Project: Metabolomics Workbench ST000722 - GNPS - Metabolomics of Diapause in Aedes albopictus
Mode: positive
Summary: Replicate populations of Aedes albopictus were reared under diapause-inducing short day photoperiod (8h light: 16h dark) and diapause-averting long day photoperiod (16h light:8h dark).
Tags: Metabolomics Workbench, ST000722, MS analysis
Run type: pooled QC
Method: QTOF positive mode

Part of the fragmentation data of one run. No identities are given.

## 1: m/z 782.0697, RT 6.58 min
184.0738,100; 593.5522,5; 598.4931,8
722.4822,4; 780.0972,5

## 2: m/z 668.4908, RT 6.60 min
121.0643,25; 201.0216,10; 433.4415,1
571.5158,4; 588.5302,1; 651.4629,45
668.4911,100

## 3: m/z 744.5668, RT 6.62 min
601.5200,14; 602.5232,22; 603.5252,100

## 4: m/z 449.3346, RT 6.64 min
59.0622,45; 85.1024,2; 87.0463,1
121.1001,2; 123.1169,2; 135.1191,2
165.0944,3; 391.3846,2; 413.4077,5
413.4247,4; 431.3960,1; 431.4143,9
431.4346,3; 432.3921,1; 432.4112,4
449.3380,100

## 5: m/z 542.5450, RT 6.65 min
95.0858,3; 97.1026,3; 109.1009,3
111.1175,2; 225.0092,3; 271.2266,3
299.2594,7; 313.2799,2; 471.4905,23
489.5034,30; 507.3351,4; 507.4416,16
507.5128,48; 525.5248,100

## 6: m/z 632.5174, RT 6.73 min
83.0817,1; 118.0748,2; 135.1130,2
149.1362,2; 159.1218,2; 171.1124,2
173.1334,2; 187.1441,1; 189.1304,1
201.1566,1; 201.1676,2; 202.1619,2
214.1732,1; 243.2068,3; 263.2426,2
267.2143,4; 268.2059,1; 268.2254,2
286.2220,8; 287.2284,2; 311.2570,12
312.2609,28; 313.2643,16; 335.2455,3
359.2521,3; 360.2508,2; 360.2650,6
361.2606,4; 361.2824,1; 587.5504,1
597.4481,1; 597.4716,6; 597.5000,1
614.4772,2; 615.4932,37; 632.5215,100

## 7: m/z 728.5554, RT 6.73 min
305.2828,1; 547.5051,2; 548.5354,10
550.5464,2; 566.5524,11; 587.5380,65
710.5820,8; 728.5580,100

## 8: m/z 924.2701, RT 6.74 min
207.0326,1; 221.0838,1; 223.0646,2
267.0025,3; 281.0506,6; 297.0790,2
341.0190,8; 355.0699,27; 371.1016,25
429.0896,22; 445.1200,16; 503.1123,3
519.1376,3; 577.1373,1; 651.1530,1
873.2067,1; 889.2360,11; 921.3088,1
924.2716,100

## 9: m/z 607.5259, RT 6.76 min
121.1011,2; 135.1163,3; 243.2090,2
244.2115,2; 261.2197,8; 262.2253,8
309.2429,3; 310.2450,3; 311.2586,45
312.2603,44; 335.2581,39; 336.2603,49
337.2739,4; 338.2794,8; 551.3411,2
572.4750,100; 590.4841,91

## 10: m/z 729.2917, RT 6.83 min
184.0733,53; 236.2366,18; 237.2408,10
530.5260,2; 531.5352,9; 533.5399,3
548.5392,10; 549.5428,40; 567.5576,5
588.5427,3; 710.5961,5; 711.5959,100

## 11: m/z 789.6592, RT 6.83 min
184.0730,22; 603.5336,4; 604.5400,28
731.6057,100

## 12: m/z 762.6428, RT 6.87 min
125.0000,6; 184.0733,100; 185.0761,53
186.0780,27; 760.1639,10

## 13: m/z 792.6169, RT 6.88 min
184.0742,24; 578.5182,7; 605.5472,4
606.5717,3; 607.5611,32; 651.5348,65
719.5509,4; 734.5710,100

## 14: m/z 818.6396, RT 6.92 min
184.0728,12; 633.5777,3; 760.5836,100
818.6368,24

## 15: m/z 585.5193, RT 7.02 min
285.2315,2; 311.2589,12; 312.2591,35
313.2653,40; 314.2675,19; 340.2904,3
341.2915,4; 342.2967,3; 548.4748,7
549.4810,7; 550.4824,100; 568.4901,9
585.5190,53

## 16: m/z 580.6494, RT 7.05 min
135.1105,10; 139.0414,13; 181.0469,23
181.0550,8; 206.1884,30; 207.1024,10
235.0892,12; 237.1150,9; 281.2071,7
282.2799,13; 283.2277,10; 283.2451,7
301.1253,13; 301.1441,43; 302.1443,38
311.2556,9; 337.2687,32; 339.2861,19
339.3055,8; 356.3354,12; 451.3224,16
451.3470,36; 506.3890,14; 507.3967,8
517.4606,47; 524.4157,8; 532.5125,10
544.5106,58; 544.5320,33; 544.5616,10
545.4579,52; 545.5156,14; 545.5256,7
562.5193,96; 562.5621,25; 563.4707,100

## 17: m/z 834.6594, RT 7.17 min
184.0718,14; 618.5918,2; 636.5974,9
651.5294,10; 654.6047,38; 672.6132,100
733.5664,3; 774.5200,3; 775.5195,15
776.6102,5; 816.7043,6

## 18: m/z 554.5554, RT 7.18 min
252.2691,2; 253.2709,4; 264.2684,24
265.2720,38; 266.2753,20; 282.2806,3
283.2827,6; 284.2867,3; 506.5217,3
518.5200,13; 534.5237,4; 536.5322,100

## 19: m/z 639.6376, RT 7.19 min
88.1128,38; 252.2686,1; 264.2678,9
280.1097,1; 282.2773,2; 335.1689,1
339.2881,1; 509.1680,1; 509.2867,2
510.1976,3; 516.5178,3; 522.5223,1
530.5217,1; 534.5204,26; 552.5351,2
552.5623,3; 566.2435,4; 566.3533,1
604.5402,1; 613.4690,3; 621.5128,2
622.3110,30; 622.4087,2; 622.4274,3
639.6381,100

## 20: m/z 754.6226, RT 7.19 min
164.0092,2; 234.2182,24; 549.4944,2
556.5411,42; 571.4709,4; 574.5523,13
591.5342,5; 592.5731,2; 611.5505,4
612.5408,8; 613.5414,74; 695.4634,7
695.5148,8; 711.4893,6; 736.6049,100
737.5695,2

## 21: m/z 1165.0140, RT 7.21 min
574.5170,100; 613.4804,83; 1165.0100,72

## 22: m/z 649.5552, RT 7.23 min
59.0623,57; 161.1337,4; 238.2211,4
261.2207,13; 262.2254,20; 318.2415,4
353.2720,41; 354.2717,54; 377.2705,58
378.2715,100; 379.2863,5; 380.2918,5
572.4728,78; 614.4953,4; 631.5654,5
632.4965,46

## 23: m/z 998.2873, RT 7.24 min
221.0832,1; 223.0621,1; 266.9992,2
281.0499,5; 297.0804,1; 341.0184,5
355.0695,15; 371.0991,20; 415.0359,1
429.0891,14; 445.1170,13; 503.1079,6
519.1386,3; 577.1219,1; 593.1623,1
725.1620,1; 947.2331,1; 963.2551,11
998.2900,100

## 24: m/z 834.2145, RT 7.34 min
184.0718,1; 207.0302,1; 223.0634,3
266.9982,3; 281.0509,6; 297.0810,2
341.0184,5; 355.0695,21; 371.1009,24
429.0907,8; 445.1222,10; 447.0969,2
503.1024,1; 519.1424,1; 775.5334,1
831.5665,1; 834.2225,100

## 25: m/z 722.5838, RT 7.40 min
579.5344,11; 580.5378,16; 581.5409,100

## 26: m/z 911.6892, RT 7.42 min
137.0598,18; 643.6393,13; 643.6714,2
661.6421,3; 761.6415,2; 761.6768,6
779.6865,15; 797.7004,100; 814.7328,61
894.6880,72; 911.6871,67

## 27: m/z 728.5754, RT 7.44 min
294.3165,4; 307.2981,5; 337.2745,100
339.2901,2; 392.2931,55; 460.2846,7
587.5406,35; 710.5571,4

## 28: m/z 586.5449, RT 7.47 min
311.2584,16; 312.2623,30; 313.2696,36
314.2779,29; 315.2804,21; 549.4877,3
550.4887,5; 551.4946,100; 569.5049,12

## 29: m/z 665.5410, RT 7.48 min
59.0628,10; 155.0153,1; 215.1451,1
293.1718,2; 293.1823,2; 295.1942,2
311.2601,2; 339.2883,4; 340.2904,1
548.5256,3; 548.5476,2; 552.3110,3
553.3464,2; 575.5072,3; 575.5352,1
605.4302,3; 605.4588,7; 609.4076,3
630.5118,2; 630.5364,3; 648.5200,1
648.5427,3; 648.5649,2; 648.5947,1
663.4195,1; 665.5431,100

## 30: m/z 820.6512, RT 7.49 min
184.0734,11; 762.6012,100; 820.6519,28

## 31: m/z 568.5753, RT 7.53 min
196.2061,2; 197.2085,2; 208.2058,24
209.2092,26; 210.2123,8; 226.2166,3
227.2195,4; 520.5374,3; 532.5352,13
548.5421,4; 550.5466,100

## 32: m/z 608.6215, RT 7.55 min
206.1904,16; 207.1677,3; 208.2081,16
234.2210,4; 263.2374,4; 282.2754,9
309.2392,4; 310.3085,20; 311.2610,37
313.2721,5; 327.0766,6; 337.2729,29
339.2915,7; 383.1485,3; 384.1443,7
384.3784,7; 426.4141,4; 439.1903,6
439.2119,9; 440.2087,24; 495.2651,21
496.2720,62; 530.5287,6; 548.5340,3
551.3390,12; 552.3329,52; 560.5378,8
572.5390,100; 573.4904,52; 575.5123,7
590.5494,90; 590.6314,3; 591.3015,3
591.5019,16; 591.5239,6; 591.5712,4

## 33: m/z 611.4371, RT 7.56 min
135.1166,2; 237.2213,2; 265.2529,2
311.2576,54; 312.2614,51; 313.2745,9
314.2775,8; 337.2736,7; 338.2773,9
339.2889,54; 340.2925,57; 575.5037,9
576.5054,100; 594.5172,15

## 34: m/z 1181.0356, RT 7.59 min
588.5319,100; 615.4963,36; 1181.0386,64

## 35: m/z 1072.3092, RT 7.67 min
221.0818,1; 223.0634,1; 266.9984,1
281.0496,4; 297.0810,1; 341.0178,3
355.0704,14; 371.1014,14; 415.0413,1
429.0877,9; 445.1199,10; 503.1043,4
519.1379,2; 577.1248,1; 663.4522,1
664.4600,2; 665.4628,1; 815.2184,1
1037.2725,10; 1072.3094,100

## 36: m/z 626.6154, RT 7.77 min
59.0622,14; 277.2182,3; 295.2271,3
309.2452,4; 311.2541,2; 312.2610,3
313.2648,2; 325.2776,5; 326.2774,9
327.2542,4; 327.2800,11; 328.2943,11
329.2948,7; 337.2692,4; 338.2726,8
339.2863,12; 340.2975,10; 341.2954,12
353.2638,2; 354.3085,5; 355.2914,5
355.3296,3; 549.4817,3; 559.5244,2
563.5573,2; 568.5744,4; 573.5652,2
577.4768,2; 589.6725,3; 590.5328,5
591.5248,69; 609.4879,2; 609.5184,8
609.5456,8; 609.5768,2; 626.6157,100

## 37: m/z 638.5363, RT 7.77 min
59.0622,4; 283.2630,13; 311.2948,15
337.2729,10; 338.2772,15; 339.2843,19
340.2916,18; 341.2969,14; 353.2669,7
367.2845,17; 509.1829,2; 547.4697,6
561.4794,4; 601.5205,2; 602.5172,3
603.5222,100; 621.3145,9; 621.5364,21
638.5280,20

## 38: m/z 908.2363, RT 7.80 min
207.0329,1; 223.0623,2; 266.9980,2
281.0505,6; 297.0827,2; 341.0177,6
355.0692,19; 371.1004,22; 415.0364,1
429.0861,11; 445.1202,15; 447.0983,1
503.1040,2; 519.1384,3; 521.1140,1
908.2404,100

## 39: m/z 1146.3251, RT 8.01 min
221.0837,1; 223.0623,1; 266.9999,1
281.0510,4; 295.1044,1; 297.0836,1
341.0189,5; 355.0709,16; 369.1207,1
371.1017,17; 415.0381,1; 429.0893,15
445.1216,13; 503.1101,6; 519.1392,3
577.1228,1; 651.1475,1; 741.1982,1
873.2026,1; 889.2395,1; 1095.2667,2
1111.2943,16; 1146.3300,100

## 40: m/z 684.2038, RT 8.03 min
147.0652,2; 207.0311,4; 221.0844,8
266.9995,3; 281.0513,5; 295.1037,2
324.9859,1; 341.0180,27; 355.0699,18
400.9847,4; 429.0886,42; 445.1239,1
475.0027,1; 489.0555,2; 684.2023,100
